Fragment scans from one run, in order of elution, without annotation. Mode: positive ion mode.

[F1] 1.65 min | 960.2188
[100.9751 3],[158.9420 2],[337.1696 4],[339.1827 60],[340.1891 10],[341.2017 36],[342.2033 11],[343.2159 5],[357.1957 8],[358.1998 4],[550.3281 3],[644.0112 100],[645.0137 16]

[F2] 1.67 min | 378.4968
[135.0927 8],[162.9493 6],[167.0023 8],[238.9411 6],[252.9346 6],[253.1852 9],[272.8914 6],[313.1955 11],[331.2079 6],[339.1830 100],[340.1945 15],[355.9475 6],[357.1977 13],[358.2060 6],[360.2527 5],[376.2034 7]

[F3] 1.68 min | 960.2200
[299.0508 3],[339.1822 58],[340.1882 9],[340.9999 3],[341.2002 35],[342.2018 5],[343.2148 4],[357.1994 11],[358.1978 3],[359.0209 4],[622.0430 3],[644.0108 100],[645.0111 20],[645.9969 3]

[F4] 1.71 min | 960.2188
[158.9421 3],[339.1834 59],[340.1877 15],[341.1989 30],[342.2065 5],[343.2213 4],[357.1928 6],[358.2053 3],[622.0151 5],[644.0106 100],[645.0159 17],[817.1324 4]

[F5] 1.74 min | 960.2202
[158.9470 3],[339.1862 47],[340.1871 13],[341.1980 39],[342.1989 4],[343.1793 3],[343.2204 7],[357.1974 18],[358.2042 4],[622.0234 5],[644.0113 100],[645.0153 13]

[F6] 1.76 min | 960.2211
[339.1841 62],[339.2808 3],[340.1890 10],[341.2005 18],[342.2025 9],[357.1989 9],[358.2013 3],[360.0175 3],[602.0227 3],[622.0238 3],[644.0103 100],[645.0093 13]

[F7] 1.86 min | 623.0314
[269.9248 4],[289.9324 5],[331.9442 9],[351.9520 6],[353.9477 4],[393.9639 17],[413.9715 10],[415.9673 10],[455.9833 16],[457.9782 5],[475.9907 16],[477.9861 31],[478.9807 3],[540.0040 84],[541.0073 10],[558.0153 27],[559.0189 4],[623.0319 100]

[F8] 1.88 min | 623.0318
[289.9302 6],[331.9439 10],[351.9510 7],[353.9498 4],[393.9628 19],[395.9615 4],[413.9704 13],[415.9666 12],[455.9827 18],[457.9780 5],[475.9901 20],[477.9849 33],[478.9850 5],[540.0038 89],[541.0076 11],[558.0153 28],[623.0319 100]

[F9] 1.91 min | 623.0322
[125.9676 4],[269.9238 5],[287.9364 4],[289.9309 6],[290.9163 4],[291.9281 4],[329.9494 5],[331.9449 12],[351.9516 8],[353.9477 4],[373.9584 5],[393.9644 20],[395.9598 4],[413.9706 12],[415.9684 13],[455.9832 20],[457.9810 6],[475.9895 21],[477.9858 33],[540.0040 93],[541.0065 10],[558.0157 32],[623.0311 100]

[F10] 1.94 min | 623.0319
[289.9319 5],[290.9155 3],[331.9442 10],[351.9513 6],[353.9467 4],[393.9639 19],[413.9708 11],[415.9678 12],[455.9832 16],[457.9809 5],[475.9896 18],[477.9847 32],[540.0041 83],[541.0071 10],[558.0153 29],[623.0316 100]

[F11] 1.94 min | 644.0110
[325.1980 13],[327.1867 6],[357.2021 6],[404.8661 6],[415.8750 5],[543.6932 6],[577.9369 5],[602.0156 29],[622.0343 7],[644.0139 100]

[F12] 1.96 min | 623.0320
[289.9314 5],[331.9436 9],[351.9516 6],[393.9632 17],[413.9697 12],[415.9666 11],[455.9825 15],[457.9796 6],[475.9897 17],[477.9849 30],[478.9828 4],[540.0038 80],[541.0081 8],[558.0154 27],[623.0314 100]

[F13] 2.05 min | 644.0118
[288.0391 4],[329.1664 10],[518.0065 5],[582.0121 5],[602.0214 15],[603.0269 6],[622.0301 7],[644.0088 100]

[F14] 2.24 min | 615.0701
[227.9893 6],[288.9103 6],[357.0493 6],[388.9851 44],[389.9890 15],[390.9837 21],[403.9922 7],[428.9927 7],[430.0048 12],[430.9894 6],[431.9911 7],[470.0336 6],[482.0329 6],[495.0473 6],[497.0588 11],[499.0652 7],[514.0198 92],[515.0227 21],[516.0209 55],[517.0133 9],[518.0092 12],[537.0942 7],[569.0600 49],[570.0659 15],[571.0677 33],[572.0814 9],[573.0724 22],[615.0692 100]

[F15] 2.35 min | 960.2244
[239.0859 4],[339.1839 51],[340.1885 18],[341.2001 30],[342.2093 9],[343.2146 4],[355.0598 3],[357.1948 7],[358.2047 3],[420.1910 3],[554.8094 3],[556.9160 3],[644.0118 100],[645.0103 9]

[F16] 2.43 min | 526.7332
[72.0485 10],[86.0640 10],[112.0612 11],[114.0643 21],[115.0644 10],[130.0621 16],[142.0627 51],[158.0582 15],[167.0581 22],[224.0885 10],[227.9873 100],[229.9842 94],[240.1305 24],[243.1181 26],[250.1053 10],[257.9807 13],[268.1154 18],[283.9753 11],[285.9760 10],[308.1524 10],[332.6784 10],[341.6884 30],[409.2035 12],[455.1945 10],[469.1889 12],[470.1902 19],[470.6860 11],[519.3051 11]

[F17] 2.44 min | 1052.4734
[112.0596 2],[120.0565 3],[187.1068 2],[215.1035 3],[227.9887 5],[228.9925 2],[243.1007 5],[268.1113 3],[326.1672 3],[339.1779 3],[369.0757 3],[371.0718 2],[373.0695 3],[375.0680 3],[409.2022 6],[425.1803 2],[464.1122 3],[466.1103 3],[498.1005 7],[499.1275 2],[565.3107 2],[681.0362 2],[727.3027 2],[1009.4442 2],[1033.4371 3],[1039.3882 3],[1050.4696 79],[1052.4694 100]

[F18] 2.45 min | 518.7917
[72.0485 4],[74.0291 7],[112.0589 5],[114.0654 7],[120.0557 6],[142.0631 31],[150.0692 100],[151.0732 5],[157.0837 6],[167.0598 7],[178.0643 7],[185.0709 5],[252.1548 6],[253.1527 5],[265.1526 6],[295.1516 9],[308.1498 10],[326.1626 7],[347.7071 5],[356.7137 13],[357.2103 4],[419.2369 5],[430.2485 4],[436.2446 6],[445.2607 7],[454.2720 5],[472.2875 5],[509.7813 8]

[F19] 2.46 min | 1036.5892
[150.0726 4],[168.0807 1],[178.0679 2],[184.0323 1],[239.0800 1],[325.1440 2],[326.1518 2],[336.1928 1],[420.1921 3],[421.1910 1],[439.2601 2],[597.3521 1],[992.5630 1],[994.5670 1],[1008.5798 1],[1019.5395 2],[1034.5786 2],[1036.5913 100]

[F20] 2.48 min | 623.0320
[289.9318 6],[290.9158 4],[291.9263 4],[331.9443 8],[351.9518 7],[353.9464 4],[393.9642 19],[395.9599 4],[413.9703 12],[415.9662 12],[455.9823 14],[457.9792 5],[475.9899 19],[477.9854 32],[478.9829 4],[540.0039 79],[541.0057 9],[558.0150 28],[623.0314 100]

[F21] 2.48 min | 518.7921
[112.0601 6],[114.0657 33],[120.0544 7],[142.0623 29],[150.0697 100],[151.0708 16],[157.0832 8],[185.0744 6],[215.1048 14],[216.1034 6],[243.1079 6],[252.1635 8],[278.1616 6],[282.1351 7],[295.1509 6],[298.1694 6],[308.1581 9],[326.1632 6],[347.6962 7],[356.7124 14],[356.8893 6],[374.7182 7],[405.7281 6],[421.7440 6],[436.2622 7],[445.2541 11],[454.2698 9],[472.2969 7]

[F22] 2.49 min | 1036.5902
[243.0968 6],[292.1499 4],[297.1687 4],[308.1431 4],[326.1637 5],[341.1940 5],[397.1806 4],[420.1882 11],[439.2454 7],[482.2652 4],[622.0321 7],[644.0032 5],[755.7101 4],[992.5656 4],[1034.5575 4],[1036.5853 100]

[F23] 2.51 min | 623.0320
[289.9323 6],[291.9256 4],[331.9441 10],[333.9409 4],[351.9510 7],[393.9636 17],[413.9713 12],[415.9666 10],[455.9837 15],[457.9786 7],[475.9893 19],[477.9858 30],[478.9834 4],[540.0042 84],[541.0067 10],[558.0151 29],[559.0164 4],[623.0319 100]

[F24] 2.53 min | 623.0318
[289.9321 6],[290.9147 4],[331.9442 10],[333.9405 4],[351.9519 7],[373.9575 4],[393.9639 21],[413.9711 13],[415.9660 12],[455.9821 16],[457.9783 5],[475.9893 20],[477.9850 32],[540.0040 89],[541.0066 11],[558.0153 30],[623.0314 100]

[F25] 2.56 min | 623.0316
[269.9237 4],[289.9311 6],[290.9160 5],[291.9260 5],[331.9440 10],[351.9507 8],[353.9464 5],[373.9557 4],[393.9633 22],[395.9601 4],[413.9708 13],[415.9674 13],[455.9824 18],[457.9797 6],[475.9897 19],[477.9855 33],[478.9850 4],[540.0040 89],[541.0074 10],[558.0154 30],[623.0319 100]

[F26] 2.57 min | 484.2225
[150.0693 100],[151.0731 8],[230.1381 9],[267.0967 8],[274.1304 61],[275.1362 12],[280.1043 8],[289.1081 5],[301.1261 6],[314.1329 11],[323.1397 16],[337.1379 8],[338.0927 5],[346.1425 7],[363.1533 6],[416.6799 5],[420.1512 7],[421.1339 7],[425.6783 13],[426.1870 6],[435.1894 5],[453.2047 5],[462.2086 9],[462.7117 12],[475.2155 12],[475.7184 16],[477.1749 9],[484.2222 92]

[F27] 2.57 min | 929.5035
[150.0698 23],[153.1167 4],[181.1141 17],[209.1116 41],[210.1146 5],[243.1181 5],[264.1571 3],[268.1162 7],[274.1308 5],[292.1534 7],[295.1542 8],[386.1999 100],[387.2037 23],[388.2072 3],[391.1907 5],[409.2016 12],[410.2046 4],[469.2401 7],[470.2433 3],[503.2833 3],[703.3682 7],[704.3699 2],[770.4122 6],[771.4153 3],[893.4856 3],[911.4912 19],[912.4956 12],[913.4979 5]

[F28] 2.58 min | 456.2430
[114.0659 12],[136.0890 75],[137.0931 7],[142.0627 42],[150.0688 100],[151.0722 16],[167.0606 14],[181.1144 31],[203.0837 7],[209.1098 17],[224.0875 16],[250.1036 14],[264.1563 17],[268.1171 60],[269.1191 9],[274.1260 9],[280.1491 7],[292.1541 11],[295.1556 13],[308.1496 10],[339.7014 19],[340.2037 10],[344.6990 14],[353.7013 14],[385.2013 7],[391.1876 16],[409.2001 20],[425.2400 8]

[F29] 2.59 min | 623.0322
[269.9243 4],[289.9320 6],[331.9443 10],[351.9526 6],[353.9489 4],[393.9638 19],[413.9716 12],[415.9666 11],[455.9828 17],[457.9787 6],[475.9890 20],[477.9857 30],[540.0042 88],[541.0067 9],[558.0162 27],[623.0324 100]

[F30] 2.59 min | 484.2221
[142.0677 9],[150.0691 81],[151.0735 9],[230.1331 6],[267.0954 8],[274.1326 43],[275.1350 12],[281.0941 9],[289.1044 7],[296.1241 6],[301.1305 8],[323.1388 16],[337.1418 7],[346.1466 14],[403.1285 12],[403.6700 6],[416.6750 6],[421.1378 9],[425.6849 16],[426.1806 6],[434.6774 7],[453.2045 9],[453.7068 10],[462.7094 9],[475.2199 21],[475.7224 13],[477.1724 14],[484.2230 100]

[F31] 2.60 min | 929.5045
[150.0689 19],[153.1173 7],[158.9452 2],[167.0640 3],[181.1154 19],[182.1176 3],[209.1115 43],[210.1142 4],[225.1067 4],[243.1176 5],[264.1614 6],[268.1172 9],[274.1325 4],[292.1532 4],[295.1487 7],[386.1992 100],[387.2022 26],[388.2037 4],[391.1889 8],[409.2020 16],[469.2399 11],[644.0084 3],[703.3701 5],[770.4109 6],[771.4119 5],[911.4941 22],[912.4918 13],[913.4951 2]

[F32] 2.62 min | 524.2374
[130.0659 4],[150.0690 67],[151.0719 7],[220.0806 4],[222.0950 4],[303.1245 5],[308.1175 29],[309.1232 5],[363.1555 9],[377.1475 4],[386.1541 6],[412.6743 4],[423.1673 4],[444.1835 11],[456.6893 7],[465.6971 10],[466.2036 6],[471.7205 4],[479.1874 9],[490.2010 4],[493.2177 6],[493.7148 6],[502.2261 15],[502.7262 11],[515.2304 12],[515.7354 13],[517.2036 16],[524.2366 100]

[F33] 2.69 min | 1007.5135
[150.0695 34],[186.0907 6],[215.1022 19],[243.0982 48],[268.1166 13],[295.1510 17],[326.1394 6],[386.2003 6],[387.2086 6],[420.1861 100],[421.1896 31],[422.1913 5],[435.2184 14],[453.2305 20],[454.2304 6],[455.2524 6],[501.2147 5],[501.7118 5],[503.2268 11],[523.2322 14],[523.7289 7],[747.3956 10],[804.4017 14],[805.3993 8],[985.4785 6],[989.5035 32],[990.5031 22],[991.5161 10]

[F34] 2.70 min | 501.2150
[150.0695 87],[151.0727 9],[264.1236 5],[280.1001 7],[289.1052 6],[308.1176 45],[309.1182 15],[318.1175 5],[331.1288 5],[340.1342 11],[354.1307 9],[363.1353 7],[380.1469 4],[403.1232 5],[420.1508 5],[420.6627 7],[421.1371 7],[433.6702 6],[442.6740 10],[443.1755 7],[451.6804 6],[470.1945 6],[477.1725 8],[479.2023 8],[479.7055 6],[492.2090 19],[492.7100 9],[501.2148 100]

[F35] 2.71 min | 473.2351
[114.0651 22],[120.0556 7],[142.0634 33],[150.0690 100],[151.0734 12],[167.0610 12],[170.0761 56],[171.0792 8],[187.1051 7],[198.0741 5],[215.1017 20],[220.1162 5],[224.0866 13],[225.1057 7],[243.0992 13],[250.1042 6],[268.1162 47],[269.1189 7],[295.1530 17],[298.1448 15],[321.1460 6],[356.6964 10],[361.6888 10],[370.6933 11],[371.1980 7],[391.1889 13],[409.2025 15],[420.1843 5]

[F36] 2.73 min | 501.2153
[120.0567 5],[150.0690 99],[151.0731 14],[271.0970 6],[280.0982 5],[289.1090 7],[308.1179 55],[309.1197 13],[318.1188 5],[331.1273 7],[338.0951 6],[340.1329 14],[354.1330 7],[363.1322 6],[380.1495 7],[403.1241 5],[420.6642 8],[421.1380 12],[442.6735 10],[443.1735 10],[470.1952 8],[470.7025 6],[477.1722 12],[479.2008 16],[479.7034 12],[492.2095 21],[492.7111 12],[501.2136 100]

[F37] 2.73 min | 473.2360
[72.0525 7],[114.0662 21],[120.0559 11],[142.0638 37],[150.0689 100],[151.0720 16],[167.0624 17],[170.0761 70],[171.0804 15],[179.0618 11],[215.1022 27],[224.0847 12],[243.0998 19],[250.1062 9],[268.1154 59],[278.1010 8],[295.1544 16],[298.1504 9],[299.1456 10],[326.1476 9],[336.1700 7],[356.6960 11],[357.1974 7],[370.6942 18],[385.1984 7],[391.1904 19],[392.1891 8],[409.1995 13]

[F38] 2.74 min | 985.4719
[140.0820 1],[150.0706 1],[168.0826 1],[243.0982 1],[352.1800 1],[417.2090 1],[420.1867 3],[435.2129 2],[440.7197 1],[501.2180 4],[501.7146 4],[502.2174 2],[502.7160 1],[503.2278 1],[559.2445 1],[644.0049 1],[695.3399 2],[729.6268 1],[898.4340 1],[941.4385 3],[942.4369 2],[967.4640 2],[968.4310 1],[969.4650 1],[981.5380 13],[982.5410 11],[983.5488 4],[985.4706 100]

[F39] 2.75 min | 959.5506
[150.0690 53],[151.0731 6],[167.0616 5],[181.1136 6],[209.1113 7],[215.1030 4],[243.0982 11],[268.1154 3],[295.1535 13],[308.1500 24],[309.1539 3],[326.1605 31],[327.1638 5],[339.1828 4],[341.1968 3],[386.1999 100],[387.2030 27],[388.2084 3],[409.2008 3],[420.1850 23],[421.1852 4],[439.2498 30],[440.2515 10],[620.3268 3],[644.0151 5],[733.4095 5],[941.5347 3],[945.4756 5]

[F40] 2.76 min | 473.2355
[109.0752 7],[114.0641 15],[142.0634 27],[150.0697 100],[151.0744 15],[153.0455 8],[157.0633 9],[167.0617 21],[170.0757 44],[179.0633 7],[181.1142 9],[187.1047 7],[214.8992 9],[215.1019 13],[224.0872 12],[243.0959 15],[250.1078 12],[268.1185 37],[282.1308 8],[285.1407 11],[295.1512 15],[298.1460 17],[308.1587 9],[326.1385 10],[352.9223 7],[371.1909 9],[371.7001 7],[391.1894 9]

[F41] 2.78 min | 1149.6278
[150.0688 24],[187.1040 4],[197.1102 3],[215.1040 13],[243.0984 30],[244.1026 5],[295.1654 6],[308.1504 15],[326.1622 3],[384.2107 5],[420.1858 72],[421.1898 18],[422.1954 3],[436.2516 7],[712.4224 8],[714.3589 4],[748.4105 4],[855.4366 8],[889.4932 5],[890.5138 3],[972.5323 5],[973.5230 4],[991.5379 2],[1131.6199 100],[1132.6205 75],[1133.6182 27],[1134.6189 7],[1149.6213 15]

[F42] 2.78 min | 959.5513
[150.0695 50],[151.0746 5],[181.1136 5],[187.1033 4],[209.1103 6],[215.1028 14],[243.0976 22],[295.1546 14],[308.1511 23],[326.1605 29],[327.1633 7],[339.1802 15],[341.1983 11],[386.2003 100],[387.2042 25],[388.2082 5],[409.2025 5],[420.1867 38],[421.1903 7],[439.2506 26],[440.2563 8],[503.2284 5],[644.0132 23],[645.0197 9],[733.4066 5],[941.5526 6],[945.4762 13],[946.4927 6]

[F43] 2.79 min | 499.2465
[120.0565 5],[150.0682 100],[160.0531 5],[167.0610 5],[170.0949 6],[173.0702 5],[198.0490 5],[267.0903 5],[268.1152 5],[274.1293 24],[280.1046 7],[306.6665 5],[308.1194 26],[309.1198 10],[328.1359 5],[354.9152 5],[355.7038 5],[421.1318 5],[421.1689 5],[429.6636 6],[442.6729 8],[446.1656 5],[479.1979 6],[490.2376 16],[492.2078 5],[492.7104 12],[497.2664 5],[499.2463 39]

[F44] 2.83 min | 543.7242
[112.0604 14],[114.0659 27],[120.0557 33],[142.0637 38],[157.0865 8],[167.0608 9],[185.0736 7],[227.9863 100],[228.9880 10],[229.9840 87],[230.9874 9],[240.1298 12],[255.9834 16],[257.9812 15],[268.1149 17],[283.9785 7],[285.9764 9],[332.6839 9],[341.6882 14],[342.1888 7],[373.0662 9],[375.0654 10],[405.0577 7],[409.1999 8],[442.2359 7],[469.1893 11],[470.1847 7],[541.3069 11]

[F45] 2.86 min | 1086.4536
[215.1008 2],[227.9841 5],[229.9845 7],[243.0980 2],[268.1174 3],[285.9757 2],[373.0693 2],[375.0629 2],[405.0588 2],[409.2049 6],[410.2020 2],[498.1000 7],[499.1040 3],[500.0981 15],[501.0964 3],[1067.4395 2],[1069.4294 2],[1082.4315 2],[1083.4453 2],[1084.4551 92],[1086.4536 100]

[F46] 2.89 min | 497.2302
[140.0834 13],[150.0690 49],[151.0736 4],[168.0818 9],[274.1299 29],[275.1379 5],[280.1029 4],[293.1082 4],[302.1159 8],[305.1291 5],[314.1320 10],[336.1510 15],[337.1419 4],[350.1486 9],[359.1516 9],[425.6833 4],[429.6809 4],[438.6913 10],[439.1874 4],[447.1521 5],[448.2007 4],[466.2146 4],[475.2143 10],[475.7215 4],[479.2119 6],[488.2266 20],[488.7213 12],[497.2292 100]

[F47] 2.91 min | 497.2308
[140.0832 12],[150.0695 78],[151.0732 7],[246.0851 4],[274.1313 37],[275.1359 8],[280.1031 7],[302.1150 7],[314.1359 10],[336.1487 15],[350.1444 10],[359.1505 16],[359.6525 6],[363.1275 4],[363.1531 6],[364.1107 7],[416.6797 5],[429.6894 5],[438.6896 12],[439.1929 7],[446.1718 4],[447.1504 5],[447.6949 6],[475.2134 9],[475.7215 7],[488.2270 17],[488.7266 13],[497.2306 100]

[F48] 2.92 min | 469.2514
[70.0339 11],[124.0884 12],[136.0890 100],[137.0924 11],[140.0840 95],[140.1230 9],[141.0870 14],[150.0698 88],[151.0692 15],[153.1165 12],[168.0817 61],[181.1142 18],[186.1303 13],[207.0933 10],[209.1086 15],[224.0908 43],[241.1403 12],[251.1239 10],[268.1157 39],[269.1352 18],[295.1539 26],[334.1671 11],[352.7089 15],[357.7067 14],[366.7055 11],[367.2096 9],[417.2075 29],[435.2203 15]

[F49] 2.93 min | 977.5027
[140.0853 3],[150.0712 2],[168.0824 2],[169.0844 1],[241.1363 1],[243.0961 1],[250.1080 1],[269.1299 2],[326.1493 1],[355.1796 2],[357.1927 1],[359.2114 1],[420.1848 3],[421.1902 3],[422.2002 1],[435.2176 2],[497.2340 2],[497.7321 3],[498.2441 1],[644.0073 1],[752.7387 1],[804.1552 1],[933.4824 1],[934.4753 1],[959.4839 2],[960.5222 1],[974.4694 1],[977.4997 100]

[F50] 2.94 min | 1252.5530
[140.0841 21],[168.0815 58],[169.0868 4],[215.0996 4],[223.1268 12],[241.1403 8],[243.0979 8],[251.1241 17],[334.1677 17],[408.2434 16],[417.2067 17],[418.2057 4],[435.2186 5],[436.2387 100],[437.2428 30],[516.1415 20],[519.2781 4],[599.1806 10],[602.3173 39],[603.3221 14],[719.4036 9],[720.4044 5],[799.3071 6],[1049.4380 8],[1050.4424 4],[1234.5486 22],[1235.5492 16],[1236.5402 5]

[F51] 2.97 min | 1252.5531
[140.0830 17],[168.0814 54],[169.0828 5],[215.0999 6],[223.1297 8],[241.1391 6],[243.0977 6],[251.1245 17],[334.1676 16],[408.2400 14],[417.2076 18],[436.2391 100],[437.2422 25],[438.2422 5],[516.1416 18],[517.1447 7],[599.1766 7],[602.3181 36],[603.3214 21],[604.3281 5],[719.3917 9],[720.4122 7],[799.3013 6],[1049.4344 6],[1050.4376 6],[1234.5392 22],[1235.5382 13],[1236.5494 7]

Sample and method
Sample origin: Cyanobacteria
Mass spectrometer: maXis
Study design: Cyanobacteria crude extracts and solid-phase extraction (SPE) fractions were analysed by LC-MS/MS for molecular networking. The runs include extracts, fractions, pooled QC and methanol blanks, with no designed comparison between conditions.
Method: C18 reversed phase, ESI, maXis Q-TOF
Project: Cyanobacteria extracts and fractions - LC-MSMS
